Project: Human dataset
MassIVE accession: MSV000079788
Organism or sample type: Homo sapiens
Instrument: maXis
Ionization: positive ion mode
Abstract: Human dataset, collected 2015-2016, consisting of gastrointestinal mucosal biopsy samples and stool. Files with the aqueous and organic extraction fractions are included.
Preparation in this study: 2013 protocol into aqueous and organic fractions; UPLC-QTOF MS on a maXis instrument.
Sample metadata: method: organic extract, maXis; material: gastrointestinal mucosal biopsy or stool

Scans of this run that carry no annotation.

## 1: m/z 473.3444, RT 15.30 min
473.342 [1.00] 471.358 [0.42] 132.992 [0.13] 184.973 [0.12] 295.030 [0.12]
158.966 [0.10] 270.070 [0.10] 388.101 [0.09] 345.243 [0.09] 190.157 [0.08]
203.004 [0.08] 236.208 [0.08] 243.056 [0.08] 141.027 [0.08] 346.240 [0.08]
107.961 [0.08] 362.701 [0.08] 167.074 [0.08] 184.881 [0.08] 212.038 [0.07]
267.915 [0.07] 273.028 [0.07] 359.173 [0.07] 470.316 [0.07] 262.993 [0.07]
169.008 [0.07] 223.947 [0.07] 337.952 [0.06] 330.117 [0.06] 427.034 [0.06]
270.194 [0.06] 273.153 [0.06] 454.401 [0.06]

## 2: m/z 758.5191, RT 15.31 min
758.519 [1.00] 743.763 [0.22] 242.167 [0.17] 621.438 [0.16] 226.952 [0.16]
744.159 [0.15] 459.805 [0.15] 743.421 [0.15] 200.949 [0.14] 420.924 [0.14]
157.124 [0.13] 158.967 [0.13] 117.093 [0.13] 216.938 [0.13] 447.298 [0.13]
706.148 [0.12] 322.228 [0.12] 340.077 [0.12] 692.984 [0.12] 346.794 [0.11]
555.089 [0.11] 673.435 [0.11] 455.229 [0.11] 516.853 [0.11] 707.148 [0.11]
551.021 [0.10] 412.774 [0.10] 206.136 [0.10] 374.169 [0.10] 293.207 [0.10]
738.837 [0.10]

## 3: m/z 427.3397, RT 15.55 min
427.334 [1.00] 226.961 [0.32] 345.235 [0.22] 276.065 [0.19] 133.982 [0.19]
261.064 [0.18] 281.956 [0.17] 425.371 [0.16] 344.230 [0.15] 424.337 [0.15]
425.279 [0.15] 158.963 [0.15] 288.155 [0.15] 386.984 [0.14] 104.011 [0.13]
148.027 [0.13] 191.069 [0.12] 424.493 [0.12]

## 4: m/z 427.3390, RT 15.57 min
427.339 [1.00] 158.963 [0.20] 226.949 [0.17] 219.180 [0.15] 341.150 [0.11]
387.987 [0.10] 111.096 [0.10] 249.946 [0.10] 132.988 [0.09] 221.965 [0.09]
175.035 [0.09] 206.013 [0.09] 344.190 [0.09] 392.312 [0.09] 176.067 [0.09]
320.220 [0.07] 147.933 [0.07] 159.018 [0.07] 296.043 [0.07] 291.061 [0.07]
295.092 [0.07] 425.359 [0.05]

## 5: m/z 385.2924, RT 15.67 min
385.293 [1.00] 383.280 [0.20] 383.316 [0.15] 113.054 [0.10] 231.100 [0.10]
247.138 [0.10] 251.004 [0.10] 218.071 [0.09] 273.031 [0.09] 317.204 [0.08]
216.914 [0.08] 297.277 [0.07] 249.113 [0.07] 216.147 [0.07] 115.054 [0.06]
195.087 [0.06] 148.003 [0.06] 170.022 [0.06] 382.254 [0.06] 279.086 [0.06]

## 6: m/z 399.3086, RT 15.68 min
399.307 [1.00] 115.094 [0.10] 347.992 [0.10] 397.385 [0.09] 273.012 [0.09]
170.965 [0.08] 204.989 [0.08] 206.980 [0.08] 227.971 [0.08] 397.305 [0.07]
195.001 [0.07] 369.973 [0.07] 107.968 [0.07] 314.953 [0.07] 168.895 [0.06]
132.099 [0.06] 233.068 [0.06] 262.007 [0.06] 157.946 [0.06] 246.985 [0.06]

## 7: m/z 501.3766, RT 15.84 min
501.376 [1.00] 226.953 [0.34] 158.962 [0.32] 484.361 [0.15] 162.044 [0.12]
495.399 [0.11] 436.251 [0.11] 222.992 [0.10] 229.008 [0.10] 107.968 [0.10]
345.234 [0.10] 416.076 [0.09] 200.867 [0.09] 273.074 [0.09] 416.986 [0.09]
455.200 [0.08] 346.246 [0.08] 435.022 [0.08] 223.096 [0.07] 351.005 [0.07]
447.315 [0.07] 343.219 [0.07] 499.364 [0.07] 435.236 [0.06]

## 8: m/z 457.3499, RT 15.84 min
457.350 [1.00] 170.028 [0.16] 212.235 [0.11] 455.102 [0.11] 212.128 [0.10]
261.128 [0.10] 184.895 [0.10] 359.159 [0.10] 132.986 [0.10] 291.153 [0.09]
230.061 [0.08] 454.389 [0.08] 454.347 [0.08] 190.039 [0.08] 275.058 [0.08]
387.224 [0.08] 128.957 [0.07] 135.002 [0.07] 198.970 [0.07] 219.095 [0.07]
223.090 [0.07] 236.940 [0.07] 345.236 [0.07] 254.979 [0.07] 252.878 [0.06]
345.261 [0.06] 212.076 [0.06] 251.027 [0.06] 255.060 [0.06] 252.116 [0.06]
412.192 [0.06] 455.342 [0.04]

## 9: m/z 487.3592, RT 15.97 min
487.364 [1.00] 485.376 [0.24] 160.985 [0.10] 252.970 [0.09] 429.292 [0.09]
443.347 [0.09] 233.007 [0.09] 158.976 [0.08] 217.945 [0.08] 217.083 [0.08]
159.019 [0.08] 394.171 [0.07] 405.031 [0.07] 485.728 [0.07] 181.951 [0.07]
219.098 [0.06] 483.267 [0.06] 254.047 [0.06] 352.163 [0.06] 216.046 [0.06]
485.331 [0.05]

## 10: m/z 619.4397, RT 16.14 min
540.007 [1.00] 477.988 [0.48] 475.991 [0.34] 558.016 [0.31] 619.444 [0.27]
206.969 [0.21] 351.965 [0.21] 267.942 [0.20] 413.988 [0.18] 411.991 [0.15]
415.975 [0.14] 455.992 [0.14] 254.939 [0.14] 345.237 [0.13] 187.976 [0.13]
289.947 [0.13] 331.954 [0.11] 393.974 [0.11] 541.025 [0.11] 121.998 [0.11]
158.971 [0.11] 203.068 [0.11] 331.008 [0.11] 617.452 [0.11] 143.981 [0.10]
265.948 [0.10] 212.906 [0.10] 316.949 [0.10] 125.991 [0.09] 250.908 [0.09]
271.944 [0.09] 371.958 [0.09] 250.983 [0.09] 290.921 [0.09] 374.951 [0.09]
544.223 [0.09]

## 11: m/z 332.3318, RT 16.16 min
240.270 [1.00] 332.331 [0.79] 91.053 [0.32] 198.870 [0.09] 241.269 [0.09]
195.065 [0.09] 165.113 [0.08] 128.953 [0.07] 242.282 [0.07] 136.117 [0.06]
274.121 [0.06] 271.157 [0.06] 176.146 [0.06] 303.164 [0.06] 197.998 [0.06]
261.112 [0.05] 313.130 [0.05] 330.190 [0.05] 137.114 [0.05] 166.118 [0.05]

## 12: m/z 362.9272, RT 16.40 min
158.964 [1.00] 90.974 [0.32] 360.359 [0.31] 226.951 [0.25] 159.974 [0.18]
91.056 [0.16] 361.367 [0.14] 218.865 [0.13] 165.076 [0.12] 268.302 [0.12]
360.295 [0.11] 322.180 [0.11] 166.085 [0.10] 302.086 [0.10] 330.312 [0.10]
346.201 [0.10] 158.016 [0.10] 227.883 [0.10] 95.062 [0.09] 172.081 [0.09]
279.146 [0.09] 361.399 [0.09] 182.889 [0.09] 201.118 [0.09] 198.104 [0.09]
236.107 [0.09] 361.189 [0.09] 317.140 [0.08] 124.087 [0.08] 230.145 [0.08]
265.167 [0.08] 266.153 [0.08] 136.086 [0.08] 219.089 [0.08] 269.315 [0.08]
228.960 [0.08]

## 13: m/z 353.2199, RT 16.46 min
230.141 [1.00] 148.087 [0.41] 124.086 [0.20] 213.115 [0.09] 254.142 [0.08]
172.083 [0.06] 149.078 [0.05] 258.866 [0.05] 231.145 [0.05] 108.063 [0.05]
184.895 [0.05] 232.132 [0.04] 215.093 [0.04] 293.147 [0.04] 189.109 [0.04]
138.976 [0.03] 147.089 [0.03] 219.883 [0.03] 268.059 [0.03] 172.988 [0.03]
226.965 [0.03] 131.058 [0.03] 162.907 [0.03] 116.951 [0.03] 272.169 [0.03]
145.078 [0.03] 311.130 [0.03] 267.151 [0.03] 311.077 [0.03] 319.196 [0.03]
199.131 [0.03] 216.930 [0.03] 272.884 [0.03] 184.105 [0.03] 232.892 [0.03]
269.064 [0.03]

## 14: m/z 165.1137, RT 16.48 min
124.087 [1.00] 107.058 [0.63] 148.085 [0.34] 108.061 [0.25] 122.099 [0.12]
165.114 [0.12] 138.093 [0.12] 134.068 [0.11] 110.071 [0.10] 121.074 [0.10]
97.077 [0.10] 119.955 [0.09] 106.063 [0.09] 163.097 [0.09] 125.089 [0.08]
122.066 [0.07] 130.062 [0.07] 126.074 [0.07] 147.101 [0.07] 149.082 [0.07]
120.032 [0.06] 123.086 [0.05]

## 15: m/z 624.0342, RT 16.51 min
622.029 [1.00] 540.006 [0.12] 477.990 [0.05] 558.017 [0.04] 475.994 [0.04]
393.971 [0.03] 455.990 [0.03] 624.034 [0.03] 331.953 [0.02] 413.977 [0.02]

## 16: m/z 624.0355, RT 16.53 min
622.032 [1.00] 540.008 [0.12] 477.992 [0.05] 558.018 [0.04] 475.994 [0.03]
393.972 [0.03] 541.011 [0.02] 455.989 [0.02] 415.971 [0.02] 413.978 [0.02]
624.035 [0.02]

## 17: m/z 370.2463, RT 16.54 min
124.087 [1.00] 318.901 [0.10] 148.088 [0.10] 189.116 [0.07] 269.156 [0.06]
165.117 [0.06] 247.171 [0.06] 105.074 [0.05] 135.007 [0.05] 147.128 [0.05]
217.916 [0.05] 312.209 [0.05] 325.880 [0.05] 368.273 [0.05] 229.932 [0.04]
309.998 [0.04] 311.984 [0.04] 301.127 [0.04] 228.982 [0.04] 206.149 [0.04]
247.936 [0.04] 278.984 [0.04] 260.955 [0.04] 149.090 [0.03] 230.143 [0.03]
272.152 [0.03] 107.059 [0.03] 121.065 [0.03] 211.929 [0.03] 271.151 [0.03]
306.939 [0.03] 125.088 [0.03] 366.743 [0.03] 100.955 [0.03] 231.131 [0.03]
263.905 [0.03]

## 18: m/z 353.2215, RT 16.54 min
230.140 [1.00] 148.087 [0.50] 124.089 [0.16] 231.141 [0.09] 149.090 [0.06]
189.111 [0.05] 254.141 [0.05] 237.118 [0.05] 271.160 [0.04] 230.112 [0.03]
272.168 [0.03] 323.836 [0.03] 107.058 [0.03] 148.139 [0.03] 172.086 [0.03]
264.064 [0.03] 182.979 [0.03] 186.922 [0.03] 269.172 [0.03] 281.820 [0.03]
351.181 [0.03] 213.127 [0.03] 281.887 [0.03] 149.068 [0.03] 268.060 [0.03]
288.991 [0.03] 296.109 [0.03] 147.089 [0.03] 194.863 [0.02] 220.887 [0.02]
230.188 [0.02] 348.825 [0.02] 187.988 [0.02] 250.980 [0.02] 255.150 [0.02]
285.167 [0.02]

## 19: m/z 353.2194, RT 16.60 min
230.140 [1.00] 148.086 [0.53] 124.086 [0.16] 231.141 [0.14] 189.113 [0.06]
254.141 [0.06] 149.090 [0.04] 213.114 [0.04] 172.086 [0.03] 232.151 [0.03]
107.061 [0.02] 190.102 [0.02] 271.160 [0.02] 190.120 [0.02]

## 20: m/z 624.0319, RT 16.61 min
622.029 [1.00] 540.005 [0.12] 477.988 [0.05] 558.016 [0.04] 475.993 [0.04]
393.970 [0.03] 455.987 [0.03] 624.032 [0.03] 415.973 [0.02]

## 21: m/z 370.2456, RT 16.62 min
124.087 [1.00] 148.084 [0.29] 165.111 [0.11] 247.166 [0.10] 125.089 [0.09]
189.116 [0.09] 321.367 [0.07] 269.934 [0.07] 254.929 [0.06] 311.950 [0.06]
247.935 [0.05] 163.013 [0.05] 299.989 [0.05] 248.918 [0.05] 358.121 [0.05]
120.979 [0.05] 298.826 [0.05] 355.953 [0.05] 161.020 [0.05] 311.002 [0.04]
129.994 [0.04] 337.378 [0.04] 285.953 [0.04] 314.954 [0.04] 350.770 [0.04]
230.145 [0.04] 317.756 [0.04]

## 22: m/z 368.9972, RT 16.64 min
124.086 [1.00] 247.928 [0.18] 125.084 [0.16] 297.995 [0.14] 148.086 [0.13]
260.973 [0.11] 290.008 [0.10] 210.926 [0.09] 304.008 [0.09] 212.870 [0.09]
258.862 [0.09] 308.991 [0.09] 315.136 [0.09] 287.945 [0.09] 149.086 [0.08]
204.988 [0.08] 328.877 [0.08] 338.995 [0.08] 158.988 [0.08] 174.096 [0.08]
186.959 [0.08] 189.113 [0.08] 355.951 [0.08] 157.875 [0.08] 353.965 [0.08]
100.967 [0.08] 270.053 [0.08] 292.924 [0.08]

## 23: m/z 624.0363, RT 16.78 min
622.032 [1.00] 540.007 [0.11] 477.991 [0.05] 558.018 [0.04] 475.994 [0.03]
393.973 [0.03] 624.035 [0.02] 455.989 [0.02]

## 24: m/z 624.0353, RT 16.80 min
622.032 [1.00] 540.008 [0.13] 477.990 [0.05] 558.018 [0.04] 475.995 [0.03]
393.972 [0.03] 455.989 [0.03] 624.036 [0.03] 413.977 [0.02] 415.974 [0.02]

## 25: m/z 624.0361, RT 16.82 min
622.032 [1.00] 540.008 [0.12] 477.991 [0.04] 558.017 [0.04] 393.973 [0.03]
455.988 [0.03] 475.995 [0.03]

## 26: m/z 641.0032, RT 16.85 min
602.024 [1.00] 604.041 [0.26] 125.995 [0.25] 637.962 [0.20] 173.918 [0.19]
121.015 [0.19] 557.925 [0.19] 436.921 [0.19] 214.916 [0.18] 582.026 [0.18]
622.031 [0.17] 448.833 [0.17] 567.684 [0.16] 542.008 [0.15] 342.836 [0.15]
354.894 [0.15] 509.986 [0.15] 373.984 [0.14] 515.678 [0.14] 344.796 [0.14]
466.853 [0.14] 129.099 [0.13] 229.892 [0.13] 380.358 [0.13] 204.887 [0.13]
333.875 [0.13] 350.853 [0.13] 416.974 [0.13] 362.751 [0.12] 534.889 [0.12]
556.234 [0.12] 452.203 [0.12] 564.829 [0.12] 603.037 [0.12] 232.939 [0.12]
352.944 [0.12]
